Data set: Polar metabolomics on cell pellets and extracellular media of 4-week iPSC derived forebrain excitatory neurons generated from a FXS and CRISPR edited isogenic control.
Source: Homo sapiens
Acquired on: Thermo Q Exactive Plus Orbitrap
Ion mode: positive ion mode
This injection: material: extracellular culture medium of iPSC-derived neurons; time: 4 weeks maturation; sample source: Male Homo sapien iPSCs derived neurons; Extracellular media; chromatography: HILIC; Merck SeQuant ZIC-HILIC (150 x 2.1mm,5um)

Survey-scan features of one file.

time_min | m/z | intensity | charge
9.01 | 108.045 | 4.8e4 | -
9.01 | 342.016 | 4.7e4 | -
9.01 | 429.278 | 4.2e4 | -
9.03 | 144.928 | 2.4e5 | -
9.03 | 122.007 | 1.3e5 | -
9.03 | 156.991 | 6.2e4 | -
9.03 | 160.181 | 5.7e4 | -
9.03 | 135.067 | 5.6e4 | -
9.03 | 277.151 | 5.6e4 | -
9.03 | 165.071 | 5.1e4 | -
9.03 | 182.118 | 4.9e4 | -
9.03 | 78.956 | 4.7e4 | -
9.05 | 298.053 | 2.5e5 | -
9.05 | 320.035 | 1.2e5 | -
9.05 | 234.918 | 6.4e4 | -
9.05 | 239.128 | 5.1e4 | -
9.05 | 268.104 | 5.1e4 | -
9.05 | 213.094 | 5.0e4 | -
9.05 | 150.128 | 5.0e4 | -
9.05 | 221.075 | 4.9e4 | -
9.05 | 326.280 | 4.1e4 | -
9.08 | 257.978 | 6.6e4 | -
9.08 | 219.073 | 5.8e4 | -
9.08 | 311.269 | 5.3e4 | -
9.08 | 136.112 | 5.2e4 | -
9.08 | 127.062 | 5.0e4 | -
9.08 | 254.175 | 4.5e4 | -
9.08 | 129.055 | 4.2e4 | -
9.10 | 235.996 | 1.6e5 | -
9.10 | 389.026 | 1.4e5 | -
9.10 | 141.051 | 6.2e4 | -
9.10 | 178.036 | 4.9e4 | -
9.10 | 82.014 | 4.8e4 | -
9.13 | 168.069 | 7.6e4 | -
9.15 | 146.027 | 1.3e5 | -
9.15 | 184.108 | 5.2e4 | -
9.15 | 354.090 | 4.8e4 | -
9.17 | 388.028 | 1.2e5 | -
9.17 | 127.123 | 7.9e4 | -
9.17 | 239.001 | 6.4e4 | -
